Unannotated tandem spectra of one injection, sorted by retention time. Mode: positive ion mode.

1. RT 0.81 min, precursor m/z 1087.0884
m/z: 166.0565 166.0873 250.1175 487.1346 618.6174 754.0954 922.0098 923.0175 924.0258
Abund: 6.8 32.5 6.8 6.9 7.8 7.8 100.0 27.6 5.6

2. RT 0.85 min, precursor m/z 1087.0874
m/z: 165.9975 166.0869 167.0932 205.0959 620.2498 642.1696 645.2159 922.0074 923.0054 924.0101
Abund: 7.4 31.9 5.8 7.4 6.4 6.2 6.0 100.0 17.0 6.5

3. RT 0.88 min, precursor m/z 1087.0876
m/z: 166.0871 210.0797 630.7558 727.6425 827.2980 847.3446 922.0103 922.7067 923.0048 924.0331
Abund: 20.9 5.5 5.8 5.5 5.7 6.1 100.0 5.5 20.9 4.6

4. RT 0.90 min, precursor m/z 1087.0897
m/z: 166.0890 167.0909 188.0717 477.2041 671.3497 739.1634 922.0095 922.1847 923.0084 924.9871
Abund: 27.8 5.8 5.5 5.6 7.1 6.4 100.0 4.4 18.1 4.5

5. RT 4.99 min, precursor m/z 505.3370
m/z: 123.1204 192.1042 199.0739 244.0677 264.0966 268.0657 279.0934 301.9813 332.1421 505.3362
Abund: 17.4 19.8 18.4 17.7 17.9 18.2 17.4 19.3 20.6 100.0

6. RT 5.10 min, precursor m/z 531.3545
m/z: 93.0717 110.0751 131.0002 155.0799 207.1260 235.1197 236.1215 296.9858 514.3417 531.3532
Abund: 7.3 14.7 10.4 10.0 7.2 56.1 10.3 7.3 9.2 100.0

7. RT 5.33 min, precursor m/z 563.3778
m/z: 110.0725 121.0337 175.1326 187.1058 197.0761 217.1216 309.1673 321.1303 472.1573 563.3768
Abund: 14.7 16.4 14.9 16.4 13.6 14.9 14.9 15.1 15.8 100.0

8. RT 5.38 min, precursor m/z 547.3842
m/z: 110.0730 122.0308 227.9209 251.1516 251.1808 358.0731 367.0134 382.1136 414.0155 547.3854
Abund: 10.7 10.7 12.1 24.2 10.9 11.6 10.5 10.9 10.7 100.0

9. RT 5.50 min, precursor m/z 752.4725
m/z: 134.0438 266.1514 267.1541 284.1616 311.9208 332.1054 351.0398 477.1814 509.3078 564.2661
Abund: 9.0 100.0 25.2 15.3 10.2 10.2 8.9 8.9 10.8 9.2

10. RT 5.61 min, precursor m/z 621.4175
m/z: 84.0464 125.9820 153.0491 228.9934 321.1620 388.9596 420.9690 459.0995 615.2875 621.4182
Abund: 13.4 14.7 14.3 16.4 14.9 13.6 14.3 13.6 15.7 100.0

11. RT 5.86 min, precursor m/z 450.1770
m/z: 123.1202 129.1049 133.0634 134.0728 235.1329 279.2291 297.1368 298.9794 356.1082 358.1030
Abund: 19.3 21.0 100.0 18.4 24.4 19.3 28.4 19.5 17.5 17.5

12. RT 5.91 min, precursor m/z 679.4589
m/z: 66.9858 154.9687 163.0295 175.0380 251.1432 337.1059 390.0039 526.9890 594.7861 679.4621
Abund: 8.2 8.1 9.7 12.1 8.4 8.2 8.2 8.0 9.4 100.0

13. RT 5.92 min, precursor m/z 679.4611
m/z: 172.9873 246.9925 312.0685 349.0724 453.1775 490.0473 517.0240 541.9617 596.0766 679.4667
Abund: 16.4 14.4 19.2 14.4 13.9 14.8 15.3 18.7 14.2 100.0

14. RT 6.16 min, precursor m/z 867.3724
m/z: 197.0904 277.2898 427.9490 437.1912 438.1893 453.1018 453.1683 454.1722 455.1683 456.1699
Abund: 1.8 2.0 1.6 5.5 2.9 2.4 100.0 30.7 12.7 5.5

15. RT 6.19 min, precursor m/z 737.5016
m/z: 187.9146 211.1441 365.0173 426.3055 437.1919 501.8368 607.2385 668.0054 732.7291 737.4995
Abund: 15.8 16.2 15.4 21.6 47.4 16.7 16.5 15.8 16.2 100.0

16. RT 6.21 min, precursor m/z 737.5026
m/z: 124.0841 178.0493 194.0047 341.0743 437.1930 438.1974 459.4245 582.7281 596.3539 737.5036
Abund: 11.3 9.9 12.5 10.7 49.7 34.5 10.2 10.2 9.8 100.0

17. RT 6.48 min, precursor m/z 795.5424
m/z: 89.0599 149.0249 385.1163 388.8705 464.5477 537.2983 609.0870 648.0167 716.9412 795.5430
Abund: 10.0 9.6 10.3 10.0 11.3 11.3 10.8 11.0 10.2 100.0

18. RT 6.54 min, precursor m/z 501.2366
m/z: 73.9096 309.1712 317.1403 335.1540 335.6604 336.1600 353.1657 355.1699 409.1940 410.1931
Abund: 15.6 19.2 35.2 71.0 15.4 22.8 100.0 17.9 61.8 23.0

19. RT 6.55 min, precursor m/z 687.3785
m/z: 85.0995 144.0876 335.1509 336.1564 353.1668 409.1885 410.1962 459.0920 470.1773 587.1223
Abund: 15.5 13.3 26.1 14.4 19.3 100.0 20.0 14.6 14.2 15.3

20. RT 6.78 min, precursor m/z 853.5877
m/z: 104.1052 117.0928 118.0001 213.0870 421.9212 453.1571 630.9603 685.3862 807.9966 853.5828
Abund: 8.9 13.9 8.6 10.5 9.3 9.8 9.6 9.0 13.4 100.0

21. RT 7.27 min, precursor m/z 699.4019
m/z: 97.1037 149.0064 155.0554 315.1050 316.1083 333.1137 407.2754 408.2871 447.0836 699.3940
Abund: 16.8 15.0 16.1 26.9 15.6 15.4 62.2 17.3 15.6 100.0

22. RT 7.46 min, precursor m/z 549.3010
m/z: 104.9945 149.0190 216.1066 233.1142 254.2179 285.1267 341.2073 379.1709 380.1724 549.2986
Abund: 21.6 12.2 11.7 22.5 13.8 12.2 11.5 100.0 32.2 23.9

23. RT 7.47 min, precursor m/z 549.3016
m/z: 104.9937 116.0730 149.0231 233.1111 242.2943 340.7398 379.1695 380.1691 427.2701 488.9608
Abund: 15.7 8.9 12.4 12.9 9.1 8.6 100.0 19.2 8.3 8.2

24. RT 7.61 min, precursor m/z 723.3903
m/z: 251.0517 332.2182 419.1729 442.1537 511.7805 525.2249 526.2263 553.2602 554.2567 723.3909
Abund: 17.6 15.4 20.7 15.4 17.1 100.0 28.4 45.7 24.5 32.7

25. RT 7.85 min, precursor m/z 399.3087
m/z: 124.9425 179.1438 213.0550 235.0195 309.2133 313.1619 323.3040 376.8013 382.1725 399.3137
Abund: 12.8 10.1 9.9 13.5 12.4 9.9 13.3 11.5 11.5 100.0

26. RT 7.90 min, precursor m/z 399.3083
m/z: 123.1182 202.9095 242.2944 305.1123 329.2393 336.2888 343.1146 361.1874 397.3005 399.3086
Abund: 15.0 15.8 14.5 8.9 6.0 12.5 12.5 7.8 10.3 100.0

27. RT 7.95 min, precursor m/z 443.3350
m/z: 140.0689 164.9260 176.1550 182.1308 242.9417 243.9777 258.1794 283.1832 283.2625 443.3336
Abund: 9.9 9.1 9.5 10.1 12.0 10.1 11.6 9.5 14.4 100.0

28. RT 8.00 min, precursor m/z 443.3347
m/z: 102.0887 121.1016 145.0484 212.9736 248.9460 348.6938 354.6922 397.2531 399.2366 443.3364
Abund: 10.7 9.5 10.9 9.5 10.9 10.6 9.5 10.4 9.6 100.0

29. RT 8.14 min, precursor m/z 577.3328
m/z: 104.9922 149.0210 171.8152 233.1138 243.1335 379.1697 380.1783 407.2023 408.2053 577.3306
Abund: 8.1 7.4 7.4 15.1 7.9 100.0 14.4 27.6 13.1 22.0

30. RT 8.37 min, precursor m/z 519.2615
m/z: 120.0887 186.9512 363.1755 401.2651 419.2282 471.2945 476.9476 517.3349 517.3732 519.2600
Abund: 9.9 12.5 14.7 9.1 10.1 12.9 12.3 16.9 9.5 100.0

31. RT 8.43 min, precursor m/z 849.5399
m/z: 202.1206 353.2675 419.3933 518.2867 519.1289 519.2635 520.2675 551.5039 622.8622 809.9961
Abund: 7.2 10.0 7.6 6.6 6.4 100.0 29.2 6.3 6.7 6.4

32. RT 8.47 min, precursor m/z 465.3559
m/z: 117.0949 119.0866 123.1192 133.0860 145.1036 180.2097 311.2954 311.3353 368.3546 465.3535
Abund: 8.8 8.2 9.5 8.2 8.8 8.2 13.7 8.8 21.4 100.0

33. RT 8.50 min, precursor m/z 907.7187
m/z: 162.0488 223.1269 327.2733 406.1582 415.9763 465.3536 466.3589 467.3663 519.2485 575.5120
Abund: 4.4 4.7 4.5 4.6 4.2 100.0 41.2 13.3 5.9 4.6

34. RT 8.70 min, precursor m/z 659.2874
m/z: 89.0619 251.9761 313.2783 439.2081 495.2674 503.1475 522.4643 551.3367 607.4042 659.2873
Abund: 21.7 15.6 17.1 19.4 19.2 15.1 15.9 20.2 16.1 100.0

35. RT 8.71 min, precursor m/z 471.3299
m/z: 105.0363 130.0622 146.0679 157.1020 170.0587 189.0747 217.1163 304.7969 368.3528 471.3270
Abund: 18.5 19.8 20.7 19.4 25.6 21.0 19.4 19.1 31.2 100.0

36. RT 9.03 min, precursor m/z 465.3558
m/z: 107.8460 240.1489 337.1646 353.0060 353.2322 355.2206 363.2574 451.4067 463.3371 465.3528
Abund: 6.8 6.6 6.9 8.2 13.9 6.9 6.7 7.2 8.3 100.0

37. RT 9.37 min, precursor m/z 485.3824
m/z: 135.0470 140.9833 184.9090 200.9548 226.2766 232.9760 382.9734 404.9691 424.4891 485.3777
Abund: 14.4 11.3 11.7 13.0 13.4 17.3 11.5 12.0 11.3 100.0

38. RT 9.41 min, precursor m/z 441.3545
m/z: 182.8935 187.1088 271.1143 275.0993 284.2849 355.3215 399.2010 400.3059 439.7702 441.3549
Abund: 14.1 10.5 12.2 12.4 13.1 12.6 11.5 10.5 11.3 100.0

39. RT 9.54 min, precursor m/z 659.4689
m/z: 169.1914 184.8842 267.0188 295.2315 401.1338 495.2677 495.4579 551.3224 607.3911 659.4691
Abund: 13.7 13.7 14.8 23.1 18.3 76.0 14.2 63.6 17.7 100.0

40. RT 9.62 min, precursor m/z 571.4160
m/z: 179.1440 183.0632 193.0508 235.0624 285.1272 324.1985 402.9278 405.3376 542.3886 571.4199
Abund: 13.7 17.4 16.1 16.8 13.5 13.7 14.6 13.9 15.2 100.0

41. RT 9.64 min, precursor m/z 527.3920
m/z: 119.0844 133.0906 177.1353 184.8884 202.1120 205.1102 340.9238 397.3048 463.8623 527.3943
Abund: 7.3 8.6 7.0 7.6 10.4 7.6 8.8 6.9 7.5 100.0

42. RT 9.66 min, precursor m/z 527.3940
m/z: 111.1157 141.0164 188.9079 270.2805 274.1705 348.3267 385.1699 389.1999 525.3826 527.3935
Abund: 10.4 10.5 12.2 11.0 9.7 10.5 10.0 10.0 12.9 100.0

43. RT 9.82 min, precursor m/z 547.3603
m/z: 150.0956 157.0845 157.1095 251.9635 301.1416 302.1442 413.2700 413.3392 414.2685 415.2763
Abund: 16.7 60.8 13.1 13.3 23.3 12.9 100.0 14.5 51.5 13.7

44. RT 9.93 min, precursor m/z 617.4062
m/z: 158.1245 175.0355 284.8182 288.9462 305.0049 447.3988 458.1471 467.8484 615.5779 617.4089
Abund: 17.5 16.7 18.3 15.6 21.3 15.3 18.3 20.8 20.2 100.0

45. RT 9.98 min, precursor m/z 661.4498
m/z: 158.9662 177.1142 284.8205 301.1574 523.4924 551.3322 557.5298 607.4014 659.4558 661.4553
Abund: 13.6 13.2 12.4 12.8 14.7 11.2 13.0 14.5 100.0 23.6

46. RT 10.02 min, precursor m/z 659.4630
m/z: 223.1390 269.1516 445.2669 495.2771 547.3409 577.4622 578.4705 599.4436 600.4431 659.4615
Abund: 26.1 18.5 27.5 19.4 21.0 17.6 18.2 28.9 22.6 100.0

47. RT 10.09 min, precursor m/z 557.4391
m/z: 176.0601 189.1101 210.0508 249.1627 252.1431 284.2650 457.2838 513.3456 554.8758 557.4374
Abund: 9.8 10.0 11.2 12.0 10.0 9.8 10.5 10.0 10.0 100.0

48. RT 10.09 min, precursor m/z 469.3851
m/z: 83.0854 132.9920 149.0428 190.0545 193.1197 220.1024 283.2570 353.1180 369.3600 469.3846
Abund: 8.7 9.7 9.1 8.3 8.7 8.4 8.4 18.7 9.1 100.0

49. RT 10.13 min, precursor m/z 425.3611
m/z: 135.1189 141.0001 162.0490 223.1094 252.8827 294.2763 350.1475 352.2002 369.6930 425.3587
Abund: 4.5 5.2 4.7 5.4 4.6 4.6 5.2 5.3 5.0 100.0

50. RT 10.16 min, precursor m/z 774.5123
m/z: 219.1808 313.1944 323.3048 364.3350 390.2722 521.3471 715.5002 716.9854 772.4947 774.5154
Abund: 11.2 10.5 10.9 11.7 11.5 10.2 21.1 12.4 23.6 100.0

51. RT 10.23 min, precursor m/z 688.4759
m/z: 269.1012 308.1520 380.2820 516.3262 549.4873 551.5332 628.4585 685.4303 686.4555 688.4751
Abund: 18.9 17.4 12.4 15.3 49.0 15.5 17.4 40.2 36.8 100.0

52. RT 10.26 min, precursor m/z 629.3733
m/z: 166.1255 176.0706 285.1638 432.2282 432.2861 441.1346 497.1141 544.3601 627.4432 629.3724
Abund: 11.7 11.9 10.3 15.1 11.2 9.9 10.1 13.8 10.9 100.0

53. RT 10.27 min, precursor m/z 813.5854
m/z: 99.0843 115.0751 157.0990 175.1330 186.1246 200.1216 215.1475 233.1734 273.1838 291.2146
Abund: 40.0 44.0 42.8 74.9 39.4 41.7 100.0 53.7 61.1 65.1

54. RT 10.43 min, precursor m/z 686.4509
m/z: 176.0650 176.8731 190.9046 235.1653 519.3647 549.4874 617.5011 683.4311 683.5001 686.4440
Abund: 40.1 29.6 43.4 30.3 49.8 78.3 31.5 29.6 61.1 100.0

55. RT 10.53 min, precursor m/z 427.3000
m/z: 107.9675 134.1680 158.9647 184.8863 190.1307 244.8442 288.1418 425.2758 425.3579 427.3007
Abund: 10.4 10.4 11.4 10.7 10.4 15.2 10.4 20.4 17.4 100.0

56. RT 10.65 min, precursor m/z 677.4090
m/z: 176.0649 193.0418 219.1502 229.0054 235.1622 291.2106 335.1960 675.4415 675.6606 677.4120
Abund: 24.2 17.1 18.9 15.6 15.9 16.1 22.9 22.9 16.9 100.0

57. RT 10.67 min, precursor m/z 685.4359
m/z: 109.1067 151.0882 158.9610 175.0459 294.9503 307.8442 312.0158 617.4997 645.3770 685.4350
Abund: 44.2 53.9 72.7 44.8 54.5 44.2 58.4 89.6 65.6 100.0

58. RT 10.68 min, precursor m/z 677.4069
m/z: 335.0795 368.7944 371.1613 476.1964 537.4891 607.3801 674.3937 675.4378 675.4483 677.4073
Abund: 13.1 12.9 15.6 13.3 14.2 21.3 13.5 21.3 28.0 100.0

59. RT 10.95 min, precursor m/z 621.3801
m/z: 201.2027 215.0557 216.9214 313.1826 314.1802 436.4453 553.3901 554.3965 570.6165 619.3685
Abund: 12.3 12.7 13.5 60.6 18.5 12.9 35.4 18.3 13.5 100.0

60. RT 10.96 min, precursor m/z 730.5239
m/z: 87.0452 118.0928 157.1251 229.1471 454.8633 589.5234 680.3564 727.4702 728.5234 730.5222
Abund: 16.9 14.1 12.6 12.8 12.8 18.6 13.9 16.9 23.8 100.0

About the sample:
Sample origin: Pseudomonas aeruginosa
Mass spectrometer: maXis
Study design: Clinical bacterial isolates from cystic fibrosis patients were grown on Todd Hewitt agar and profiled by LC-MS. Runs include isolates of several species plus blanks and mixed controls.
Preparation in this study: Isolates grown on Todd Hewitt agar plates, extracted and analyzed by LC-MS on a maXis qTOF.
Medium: Todd Hewitt agar
Material: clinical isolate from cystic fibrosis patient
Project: CF Strains Todd Hewitt Agar
Tags: Cystic fibrosis, bacterial isolates
